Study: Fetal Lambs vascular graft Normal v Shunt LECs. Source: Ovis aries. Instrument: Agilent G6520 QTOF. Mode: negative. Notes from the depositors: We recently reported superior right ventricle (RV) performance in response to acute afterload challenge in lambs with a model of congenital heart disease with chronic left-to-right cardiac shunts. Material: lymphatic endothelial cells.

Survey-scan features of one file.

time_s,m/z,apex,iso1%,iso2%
441,248.963,3.0e3,-,-
441,300.976,2.8e3,-,-
441,880.256,2.8e3,-,-
441,1056.100,2.7e3,-,-
441,1143.023,2.4e3,-,-
441,1055.122,2.1e3,-,-
441,127.056,2.0e3,-,-
441,943.196,1.9e3,80,-
441,1003.146,1.9e3,-,-
441,332.730,1.7e3,-,-
441,938.210,1.7e3,-,-
441,1113.092,1.6e3,-,-
441,807.888,1.3e3,-,-
442,1144.018,4.5e3,79,-
442,913.219,3.3e3,-,-
442,1115.068,3.0e3,-,-
442,885.320,3.0e3,-,-
442,996.882,1.7e3,-,-
442,1025.135,1.5e3,-,-
442,848.282,1.3e3,-,-
442,413.772,1.3e3,-,-
443,648.460,4.1e3,-,-
443,679.428,3.6e3,-,-
443,998.149,3.3e3,-,-
443,941.202,2.9e3,-,-
443,826.299,2.7e3,74,41
443,244.958,2.4e3,-,-
443,187.004,2.3e3,-,-
443,909.238,2.1e3,-,-
443,302.974,1.9e3,-,-
443,996.168,1.7e3,-,-
443,325.166,1.6e3,-,-
443,376.815,1.3e3,-,-
444,235.009,2.2e3,-,-
445,677.432,3.9e3,-,-
445,764.356,3.6e3,-,-
445,1000.144,3.6e3,-,-
445,971.168,3.5e3,-,-
445,1147.008,3.4e3,-,-
445,822.311,3.1e3,-,-
445,361.840,2.7e3,-,-
445,1149.008,1.8e3,-,-
445,858.269,1.8e3,-,-
445,1092.055,1.8e3,-,-
445,647.553,1.8e3,-,-
445,591.609,1.7e3,-,-
445,915.221,1.6e3,-,-
445,291.185,1.6e3,-,-
445,348.791,1.5e3,-,-
445,904.395,1.5e3,-,-
445,218.920,1.4e3,-,-
445,1091.063,1.3e3,-,-
445,388.795,1.3e3,-,-
445,1007.885,1.3e3,-,-
445,1126.033,1.2e3,-,-
446,969.175,4.2e3,-,-
446,793.341,4.1e3,-,-
446,146.986,3.2e3,-,-
446,382.692,3.1e3,-,-
446,791.364,3.1e3,-,-
446,787.376,2.2e3,-,-
446,1173.990,2.2e3,-,-
446,1150.005,2.2e3,-,-
446,250.825,2.1e3,-,-
446,355.819,1.8e3,-,-
446,886.245,1.7e3,-,-
446,568.524,1.4e3,-,-
446,837.841,1.3e3,-,-
446,902.399,1.3e3,-,-
447,1117.061,3.0e3,-,-
447,254.890,2.5e3,-,-
447,179.015,2.4e3,-,-
447,359.839,2.1e3,-,-
447,855.872,1.9e3,-,-
447,1061.086,1.8e3,-,-
447,1177.007,1.7e3,-,-
447,857.270,1.6e3,-,-
447,651.556,1.5e3,-,-
447,214.831,1.5e3,-,-
447,134.882,1.3e3,-,-
447,303.890,1.3e3,-,-
449,850.282,4.2e3,76,-
449,388.683,3.8e3,-,-
449,740.371,3.4e3,-,-
449,647.460,3.4e3,-,-
449,908.236,2.9e3,-,-
449,797.325,2.9e3,-,-
449,1027.121,2.9e3,-,-
449,1001.145,2.8e3,-,-
449,1031.841,2.7e3,-,-
449,997.159,2.6e3,-,-
449,646.469,2.4e3,-,-
449,252.893,2.2e3,-,-
449,675.439,2.1e3,-,-
449,494.760,1.7e3,-,-
449,1173.014,1.6e3,-,-
449,706.409,1.6e3,-,-
449,976.162,1.6e3,-,-
449,305.202,1.5e3,-,-
449,554.707,1.3e3,-,-
449,968.685,1.3e3,-,-
450,823.305,4.4e3,-,-
450,911.225,3.8e3,-,-
450,682.424,3.3e3,-,-
450,767.351,3.1e3,68,52
450,1090.058,3.1e3,-,-
450,154.064,3.1e3,-,-
450,940.199,2.7e3,-,-
450,1024.129,2.6e3,-,-
450,973.165,2.4e3,-,-
450,1114.052,2.3e3,-,-
450,614.494,2.0e3,-,-
450,887.336,1.8e3,-,-
450,733.386,1.6e3,-,-
450,978.848,1.6e3,-,-
450,742.371,1.5e3,-,-
450,416.776,1.5e3,-,-
450,182.964,1.4e3,-,-
450,440.814,1.3e3,-,-
450,906.350,1.3e3,-,-
451,1115.219,3.1e3,-,-
451,866.002,1.9e3,-,-
451,250.834,1.9e3,-,-
451,205.017,1.9e3,-,-
451,944.312,1.9e3,-,-
451,374.848,1.7e3,-,-
451,848.390,1.6e3,-,-
451,470.714,1.5e3,-,-
451,782.995,1.5e3,-,-
451,216.921,1.4e3,-,-
451,232.890,1.3e3,-,-
453,763.445,2.4e3,-,-
453,263.036,1.5e3,-,-
453,1068.221,1.3e3,-,-
454,646.535,2.5e3,-,-
454,359.858,2.0e3,-,-
454,490.762,1.7e3,-,-
454,1172.169,1.4e3,-,-
454,568.581,1.4e3,-,-
455,248.837,1.6e3,-,-
455,419.822,1.5e3,-,-
455,410.838,1.4e3,-,-
455,475.765,1.3e3,-,-
455,1121.242,1.3e3,-,-
456,59.014,2.4e3,-,-
456,302.989,2.0e3,-,-
456,967.815,1.7e3,-,-
456,552.762,1.4e3,-,-
457,1177.172,1.9e3,-,-
457,978.979,1.8e3,-,-
457,706.996,1.3e3,-,-
458,1173.166,2.2e3,-,-
458,590.573,1.8e3,-,-
458,136.872,1.5e3,-,-
459,192.880,2.4e3,-,-
459,996.299,1.6e3,-,-
460,885.451,3.4e3,-,-
460,249.019,2.3e3,-,-
460,733.485,1.7e3,-,-
460,388.826,1.5e3,-,-
460,1083.260,1.4e3,-,-
460,672.516,1.3e3,-,-
461,879.428,2.3e3,-,-
461,196.874,2.2e3,-,-
461,361.865,2.1e3,-,-
461,318.929,1.2e3,-,-
461,1013.818,1.2e3,-,-
462,1172.158,1.3e3,-,-
462,807.982,1.3e3,-,-
463,1142.193,2.4e3,-,-
463,434.858,1.6e3,-,-
464,788.442,1.9e3,-,-
464,419.817,1.7e3,-,-
465,252.903,2.4e3,-,-
465,943.332,1.9e3,-,-
465,302.985,1.6e3,-,-
466,883.358,4.6e3,-,-
466,943.321,2.4e3,-,-
466,182.965,1.2e3,-,-
467,883.451,4.3e3,-,-
467,194.877,2.7e3,-,-
467,256.900,2.1e3,-,-
467,1025.263,1.7e3,-,-
467,705.489,1.7e3,-,-
467,210.959,1.4e3,-,-
467,785.470,1.3e3,-,-
467,705.578,1.2e3,-,-
468,848.399,1.5e3,-,-
468,964.324,1.5e3,-,-
469,881.362,4.2e3,-,-
469,1119.225,2.1e3,-,-
469,1061.225,2.0e3,-,-
469,494.810,2.0e3,-,-
469,857.375,1.9e3,-,-
470,283.264,4.3e3,-,-
470,120.039,2.3e3,-,-
470,589.672,1.8e3,-,-
470,1178.151,1.5e3,-,-
470,410.832,1.4e3,-,-
471,416.807,2.0e3,-,-
471,210.955,1.4e3,-,-
471,588.577,1.3e3,-,-
471,352.807,1.2e3,-,-
472,821.410,2.5e3,-,-
472,249.015,2.0e3,-,-
472,355.841,2.0e3,-,-
472,709.582,1.6e3,-,-
472,359.854,1.5e3,-,-
473,282.252,2.2e3,-,-
473,996.279,2.1e3,-,-
473,733.470,1.7e3,-,-
474,767.530,1.7e3,-,-
475,218.924,2.1e3,-,-
475,647.619,2.0e3,-,-
475,438.851,2.0e3,-,-
475,866.988,1.6e3,-,-
475,705.580,1.4e3,-,-
476,1059.233,3.0e3,-,-
476,414.810,2.5e3,-,-
477,1115.216,3.4e3,-,-
477,885.352,3.1e3,-,-
477,415.800,1.8e3,-,-
477,1083.244,1.3e3,-,-
478,649.619,2.4e3,-,-
478,390.825,1.4e3,-,-
478,318.939,1.3e3,-,-
478,410.839,1.2e3,-,-
479,552.763,1.3e3,-,-
480,278.944,1.9e3,-,-
480,171.137,1.3e3,-,-
480,1006.013,1.3e3,-,-
480,1144.836,1.2e3,-,-
481,881.416,4.0e3,-,-
481,357.839,2.4e3,-,-
481,996.288,2.2e3,-,-
481,417.807,1.5e3,-,-
481,964.329,1.4e3,-,-
481,1138.338,1.3e3,-,-
482,412.817,2.2e3,-,-
482,967.819,1.7e3,-,-
482,1186.146,1.5e3,-,-
483,256.897,2.1e3,-,-
483,416.807,2.1e3,-,-
483,292.847,1.9e3,-,-
483,1061.227,1.8e3,-,-
483,214.836,1.6e3,-,-
484,651.621,2.0e3,-,-
485,192.066,2.0e3,-,-
485,359.846,1.5e3,-,-
486,675.511,2.7e3,-,-
486,216.926,2.2e3,-,-
487,879.429,2.3e3,-,-
487,179.017,1.2e3,-,-
488,1031.978,2.9e3,-,-
488,591.668,2.1e3,-,-
488,280.236,1.4e3,-,-
488,898.899,1.3e3,-,-
488,1145.508,1.3e3,-,-
489,881.453,3.7e3,-,-
489,201.114,1.5e3,-,-
491,997.014,2.3e3,-,-
491,887.439,2.3e3,-,-
491,593.672,1.5e3,-,-
491,280.947,1.3e3,-,-
492,210.958,1.4e3,-,-
492,390.828,1.4e3,-,-
492,1198.203,1.3e3,-,-
493,821.405,2.4e3,-,-
493,390.712,1.8e3,-,-
493,531.713,1.6e3,-,-
494,533.715,1.5e3,-,-
494,220.923,1.4e3,-,-
494,995.337,1.2e3,-,-
495,256.897,2.2e3,-,-
495,143.108,1.7e3,-,-
495,475.758,1.6e3,-,-
495,1082.237,1.6e3,-,-
496,966.815,1.7e3,-,-
496,849.388,1.3e3,-,-
497,254.900,3.0e3,-,-
497,821.418,2.5e3,-,-
497,1177.169,2.0e3,-,-
497,1113.244,1.9e3,-,-
497,589.668,1.9e3,-,-
497,994.030,1.3e3,-,-
498,1115.220,3.3e3,-,-
498,252.903,2.7e3,-,-
498,866.980,1.3e3,-,-
499,885.447,3.3e3,-,-
499,969.816,1.5e3,-,-
499,359.852,1.3e3,-,-
500,325.185,2.5e3,-,-
500,652.521,1.6e3,-,-
500,192.883,1.5e3,-,-
500,705.580,1.3e3,-,-
501,885.354,3.2e3,-,-
501,1119.215,2.6e3,-,-
501,1008.018,1.9e3,-,-
501,967.821,1.7e3,-,-
501,473.756,1.3e3,-,-
502,707.580,2.1e3,-,-
502,1054.256,1.4e3,-,-
502,339.199,1.4e3,-,-
502,908.497,1.3e3,-,-
503,438.853,1.8e3,-,-
503,868.920,1.4e3,-,-
503,866.998,1.3e3,-,-
505,311.170,2.2e3,-,-
505,157.123,2.1e3,-,-
505,319.230,2.1e3,-,-
505,137.038,1.9e3,-,-
506,1016.986,2.2e3,40,-
506,276.948,2.0e3,-,-
506,1145.495,1.3e3,-,-
506,474.833,1.2e3,-,-
507,968.999,1.8e3,-,-
508,706.488,2.5e3,-,-
509,382.720,4.6e3,-,-
509,121.044,3.4e3,-,-
509,186.913,1.3e3,-,-
510,496.806,1.7e3,-,-
510,1198.209,1.3e3,-,-
511,1126.849,1.4e3,-,-
512,1066.894,1.5e3,-,-
512,945.312,1.3e3,-,-
512,906.353,1.3e3,-,-
513,996.298,2.4e3,-,-
513,828.400,1.5e3,-,-
513,1054.245,1.5e3,-,-
514,707.485,2.3e3,-,-
514,1121.198,1.2e3,-,-
516,250.835,1.3e3,-,-
517,1113.227,2.0e3,-,-
517,278.945,1.6e3,-,-
517,645.541,1.4e3,-,-
517,1127.513,1.3e3,-,-
517,1032.980,1.3e3,-,-
517,390.825,1.3e3,-,-
517,995.316,1.2e3,-,-
518,1119.186,3.2e3,-,-
518,675.515,2.5e3,-,-
518,848.394,1.9e3,-,-
518,705.486,1.8e3,-,-
518,1064.220,1.3e3,-,-
519,319.232,2.0e3,-,-
520,591.567,2.1e3,-,-
520,1086.882,1.8e3,-,-
520,968.816,1.7e3,-,-
520,1066.228,1.5e3,-,-
520,1146.832,1.3e3,-,-
521,1125.527,1.8e3,-,-
521,786.588,1.6e3,-,-
521,1104.882,1.4e3,-,-
522,984.995,2.4e3,-,-
522,1171.182,1.5e3,-,-
522,672.518,1.4e3,-,-
522,187.008,1.4e3,-,-
523,390.756,1.3e3,-,-
524,646.532,3.2e3,-,-
524,882.996,2.5e3,-,-
524,967.818,2.0e3,-,-
524,730.633,1.7e3,-,-
524,1088.874,1.5e3,-,-
524,786.596,1.4e3,-,-
525,858.372,3.1e3,-,-
525,645.532,1.4e3,-,-
525,320.931,1.4e3,-,-
525,201.114,1.3e3,-,-
526,909.348,3.5e3,-,-
526,1004.269,1.5e3,-,-
527,291.199,2.3e3,-,-
527,857.375,2.2e3,-,-
527,762.448,2.0e3,-,-
527,788.448,1.9e3,-,-
527,1108.199,1.5e3,-,-
527,1080.372,1.5e3,-,-
528,1143.519,1.3e3,-,-
528,1127.524,1.3e3,-,-
529,802.410,2.7e3,-,-
529,1172.170,2.0e3,-,-
529,964.325,1.6e3,-,-
529,945.317,1.3e3,-,-
529,1122.186,1.2e3,-,-
530,1126.190,1.6e3,-,-
530,670.685,1.5e3,-,-
531,1113.214,2.3e3,-,-
531,320.934,1.6e3,-,-
531,1178.149,1.5e3,-,-
531,672.514,1.4e3,-,-
531,1144.850,1.3e3,-,-
531,907.401,1.3e3,-,-
532,788.435,1.8e3,-,-
532,388.826,1.6e3,-,-
532,390.825,1.4e3,-,-
532,945.308,1.4e3,-,-
532,378.894,1.4e3,-,-
532,1053.297,1.3e3,-,-
533,732.474,3.9e3,-,-
533,1138.340,2.3e3,-,-
533,614.719,1.5e3,-,-
